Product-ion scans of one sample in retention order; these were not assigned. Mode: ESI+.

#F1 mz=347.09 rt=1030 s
329.0831:999 301.1737:314 311.1457:196 319.1367:168 283.1051:88 303.0980:84 285.2179:79 287.1605:75 328.1636:74 299.2144:57

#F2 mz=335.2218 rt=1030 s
317.0674:999 299.0807:162 289.1076:137 275.1346:96 271.2180:59 318.2229:55 257.1192:52 307.1770:47 281.2571:44 304.7390:41

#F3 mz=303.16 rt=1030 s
285.1174:999 257.0912:262 243.1528:123 261.0670:119 267.1721:117 275.2337:108 245.0673:99 273.2791:59 259.2060:59 225.2545:52

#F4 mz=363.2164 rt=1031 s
345.0784:999 327.1614:196 317.1085:146 344.0980:83 346.0629:66 303.2043:55 318.1438:55 332.9988:49 269.1763:43 299.2814:43

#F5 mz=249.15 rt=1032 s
230.9792:999 189.0912:156 203.0025:143 207.0246:89 213.0883:83 221.1228:80 232.0606:56 205.1890:51 161.0561:50 165.0268:43

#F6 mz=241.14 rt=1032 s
223.0381:999 205.0142:299 135.0093:212 181.0146:204 194.9567:149 199.0262:133 120.9773:129 213.0743:98 177.1939:63 163.1687:57

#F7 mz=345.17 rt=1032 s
327.0923:999 309.1504:148 299.2318:144 326.2347:81 301.1908:68 281.0498:58 285.1317:52 300.2115:46 317.1083:45 283.1516:43

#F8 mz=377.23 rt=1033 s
359.1205:999 331.0836:163 341.1470:143 332.2334:71 313.1096:67 358.1453:60 333.0522:46 349.1471:43 359.6740:41 360.2125:40

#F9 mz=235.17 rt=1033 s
217.0827:999 179.0482:212 189.0782:115 199.0567:95 192.9077:88 175.0596:79 207.1992:77 173.0929:46 191.1270:46 177.0990:40

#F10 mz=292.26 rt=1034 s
219.2119:999 274.0645:879 275.0782:226 246.0973:202 247.1026:92 264.1345:86 256.1685:77 232.1574:68 265.1632:66 250.0657:65

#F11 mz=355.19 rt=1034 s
337.0953:999 319.1607:137 309.1112:123 311.0592:99 295.2054:96 310.1840:62 327.0711:59 296.0714:57 338.0804:55 313.0283:46

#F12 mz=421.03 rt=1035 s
403.1230:999 293.0501:703 393.0186:500 402.1036:435 375.1203:316 265.1441:287 227.1188:253 251.0423:218 357.1895:160 253.1495:140

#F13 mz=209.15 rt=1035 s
191.0509:999 166.9957:262 181.0654:194 172.9922:141 153.0035:130 162.9973:80 149.1413:80 135.0815:78 192.1158:72 99.0282:58

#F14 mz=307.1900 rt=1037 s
289.0439:999 261.1359:143 271.1289:100 247.1324:96 243.0939:52 288.2446:52 290.0355:51 279.1991:48 204.9578:41 245.1149:39

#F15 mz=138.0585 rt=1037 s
95.9850:999 109.9775:641 120.0119:231 121.0539:221 55.0337:20 70.0247:20 106.1162:17 94.8919:15

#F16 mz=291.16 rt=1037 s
273.0914:999 245.1646:224 247.1555:114 263.1476:96 255.0100:71 249.0649:69 231.1801:67 233.0636:48 261.1417:46 227.1418:44

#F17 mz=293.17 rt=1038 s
275.0846:999 247.0905:186 219.2522:158 257.2410:99 220.1691:85 264.9879:67 229.1872:60 276.0663:60 251.1575:59 233.1769:52

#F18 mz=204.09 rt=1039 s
185.9888:999 125.9475:650 167.9932:373 176.1615:140 137.9999:125 161.9545:76 189.0338:60 144.0021:55 157.9831:40 161.0170:30

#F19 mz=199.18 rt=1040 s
181.0487:999 97.0264:235 157.0571:200 171.0588:194 158.0233:180 181.9949:164 84.0242:135 107.9953:100 162.9467:92 68.9038:88

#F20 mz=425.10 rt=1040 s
425.0961:999 397.1317:115 407.0986:93 379.1247:62 392.1712:47 406.2118:41 398.0511:36 380.2216:24 389.2205:21 378.0857:19

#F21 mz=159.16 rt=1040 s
101.9954:999 103.0084:716 116.0187:68 96.9264:67 116.9967:57 140.9449:44 56.9537:43 131.0475:29 73.9058:23

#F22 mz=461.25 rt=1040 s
443.1716:999 425.1349:310 415.1699:194 442.3556:180 444.0713:152 416.1540:119 397.2169:77 407.0871:70 297.2634:68 431.1771:63

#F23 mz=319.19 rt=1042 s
301.0855:999 273.0705:248 283.1505:203 259.0816:103 245.1393:65 257.0521:61 227.0685:60 275.2238:58 291.2746:53 255.3165:48

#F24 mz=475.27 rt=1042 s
457.0879:999 439.1143:230 456.1423:154 429.2195:129 431.1882:108 421.3137:71 329.0504:69 415.1595:60 347.1944:59 361.1167:47

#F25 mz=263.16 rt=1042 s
245.0689:999 217.0369:132 203.0397:126 221.1942:87 199.0550:81 227.1660:77 235.1375:67 219.1293:61 204.1043:55 201.0938:54

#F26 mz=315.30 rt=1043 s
297.0471:999 158.1327:781 269.1359:215 186.9931:149 255.0592:116 271.0638:110 298.0727:82 253.0567:75 241.1332:68 251.1379:68

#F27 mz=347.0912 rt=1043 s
347.0952:999 330.1011:170 329.2386:152 331.0394:63 320.0842:54 302.1826:43 303.1508:43 287.1457:42 301.1544:39 283.2043:32

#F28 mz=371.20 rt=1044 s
353.1135:999 335.0959:389 352.2461:162 299.1954:145 317.1267:143 325.1069:122 354.1801:120 311.2052:74 281.0789:74 307.1448:73

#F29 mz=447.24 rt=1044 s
429.1771:999 411.1745:218 428.2344:174 430.1255:102 401.3188:101 387.1473:76 393.0925:68 383.0333:62 403.0975:59 385.1543:54

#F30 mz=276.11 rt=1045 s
258.1775:999 230.1411:201 259.0746:149 234.2886:121 257.2923:110 186.1511:87 248.1812:86 215.1528:71 233.0386:70 216.0456:66

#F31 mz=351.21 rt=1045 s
333.1327:999 305.2016:222 315.1524:189 334.1708:108 291.2492:88 306.0506:82 323.2043:69 309.3499:60 287.1227:53 297.0386:49

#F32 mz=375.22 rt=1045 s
357.1247:999 329.1463:174 339.0596:150 356.1345:92 358.0089:67 331.1359:59 347.1778:51 330.1870:49 311.0928:48 315.2089:46

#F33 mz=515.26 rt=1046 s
497.1553:999 479.0661:174 387.2896:121 471.2491:64 483.0165:60 469.1738:51 470.0460:51 451.2129:46 498.1853:46 427.4264:41

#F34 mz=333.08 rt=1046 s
333.0842:999 315.1142:122 287.1047:31 297.1519:27 289.0792:15 271.1481:13 305.2759:11 269.2678:9 273.0864:8 301.1853:7

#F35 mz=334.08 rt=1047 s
316.0529:999 315.1179:513 317.0734:238 288.1581:157 297.1330:150 298.1947:142 289.0502:125 306.2358:100 195.0812:79 273.0094:79

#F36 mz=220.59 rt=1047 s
202.0555:999 203.0559:792 192.0677:340 204.1626:293 176.0175:255 179.0474:237 175.0978:170 178.1560:155 161.0083:150 163.1249:122

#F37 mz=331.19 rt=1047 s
313.0435:999 285.1324:188 295.1049:125 270.9476:114 287.0454:82 303.1126:62 244.9451:52 301.2803:51 267.2502:51 289.0485:49

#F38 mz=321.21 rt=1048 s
303.1026:999 285.0926:170 275.0514:157 257.1552:81 261.2130:79 293.1356:67 278.9772:56 251.1037:43 247.1798:43 291.0287:40

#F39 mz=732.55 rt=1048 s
714.0930:999 714.9070:571 689.3319:170 670.1132:160 702.3863:155 717.3150:121 685.9759:105 544.2231:101 696.1653:101 559.1253:99

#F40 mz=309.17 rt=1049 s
291.1074:999 263.1159:176 273.0787:175 292.0649:102 179.1462:96 249.1003:94 245.0826:85 290.1147:65 281.1072:64 264.0918:59

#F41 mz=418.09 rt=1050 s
400.0869:999 399.1322:234 403.9459:127 382.1275:110 355.1435:90 272.1601:89 273.1310:82 371.1561:69 373.1521:60 401.1207:55

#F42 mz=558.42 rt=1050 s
541.0065:999 540.1983:738 522.2995:309 513.0205:191 522.9474:113 497.2438:97 495.0213:97 291.0854:93 500.0865:86 528.0202:84

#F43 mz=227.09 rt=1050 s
209.0347:999 199.0111:122 106.1174:42 171.0802:35 195.1173:34 181.0572:33 167.9997:31 190.9290:27 212.1155:25 208.0792:23

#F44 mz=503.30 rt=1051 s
485.1950:999 467.1736:249 457.2783:159 473.2477:126 486.2534:74 397.3034:67 443.0414:60 458.2318:56 459.0924:52 441.4679:48

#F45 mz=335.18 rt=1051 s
317.1385:999 299.0996:160 289.1390:158 271.1061:94 275.1268:55 305.3015:49 307.0851:42 293.2418:41 318.1278:40 303.2526:40

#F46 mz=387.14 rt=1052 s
369.1664:999 341.1958:543 237.0120:426 279.0759:275 323.1650:214 351.2687:98 357.1424:57 368.2870:56 343.1362:51 327.1945:48

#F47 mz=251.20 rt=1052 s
233.0090:999 205.0433:212 215.1387:188 191.0151:110 193.2294:62 189.0690:62 207.1418:62 187.1334:52 223.0527:50 160.9955:48

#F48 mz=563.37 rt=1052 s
563.3661:999 545.1415:356 517.1779:94 527.1265:83 546.2012:76 518.3016:59 519.3293:43 435.2699:41 505.3232:39 447.2543:38

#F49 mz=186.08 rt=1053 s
168.0655:999 144.0141:306 126.0416:304 140.0587:140 158.0775:93 126.9606:79 138.1536:52 59.9837:43 169.0438:40 155.8558:40

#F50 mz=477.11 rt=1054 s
459.1342:999 458.1756:499 441.1365:279 431.1917:182 440.2707:62 413.2267:44 433.2238:43 430.2302:43 331.0749:37 368.9739:33

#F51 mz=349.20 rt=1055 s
331.1600:999 313.0807:231 303.1155:144 289.2017:104 285.1954:94 317.1018:57 261.1815:51 349.1950:44 287.1131:43 267.1956:42

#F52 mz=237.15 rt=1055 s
219.0651:999 195.0892:374 191.1436:148 176.9781:94 137.0249:75 209.1484:65 201.1065:51 220.1236:45 179.1200:44 193.1798:44

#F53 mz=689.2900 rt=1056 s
671.1462:999 670.2347:400 645.4185:278 653.2047:181 643.1541:169 635.3057:155 609.0574:115 672.4250:98 552.2650:94 652.2714:89

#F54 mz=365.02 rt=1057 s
347.0412:999 124.9580:337 346.1030:294 306.9240:268 322.9778:249 319.1511:192 220.0223:178 329.0885:165 236.9789:133 305.0962:109

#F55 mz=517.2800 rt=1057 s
499.1432:999 481.0660:269 453.1040:104 471.3231:104 500.0847:99 498.4980:93 463.2680:54 489.1857:44 473.3962:42 335.2419:40

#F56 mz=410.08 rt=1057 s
365.0428:999 392.1334:675 391.1812:599 393.0299:166 375.1574:154 374.1661:141 373.0988:117 364.2257:96 379.2366:68 380.3050:65

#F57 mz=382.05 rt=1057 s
364.9781:999 364.1268:220 363.1129:117 346.1656:53 337.0967:51 347.0495:35 338.1407:31 345.2416:31 319.1125:29 320.2849:25

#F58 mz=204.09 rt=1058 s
185.9677:999 125.8907:607 167.8833:495 204.0926:243 176.0976:93 137.8642:89 144.0454:54 162.1907:37 158.0894:37 187.1736:22

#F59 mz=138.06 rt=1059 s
95.9365:999 96.8909:643 109.9211:344 120.0162:199 94.9106:91 110.9816:65 82.0005:51 68.9010:40 105.0474:21 57.0278:18

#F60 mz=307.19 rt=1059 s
289.1035:999 261.2271:134 271.1533:107 290.1295:80 247.2437:58 279.1034:55 249.1675:47 205.0766:37 201.0158:36 225.0313:33

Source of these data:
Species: Ircinia campana
Mass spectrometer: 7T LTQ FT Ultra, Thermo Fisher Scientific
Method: reverse phase LC, positive ESI, FT-ICR
Treatment: inhalant reef water
Setting: near-shore hard bottom reef
Material: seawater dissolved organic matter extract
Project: MetaboLights MTBLS281 - GNPS Sponge exhalent seawater contains a unique chemical profile of dissolved organic matter
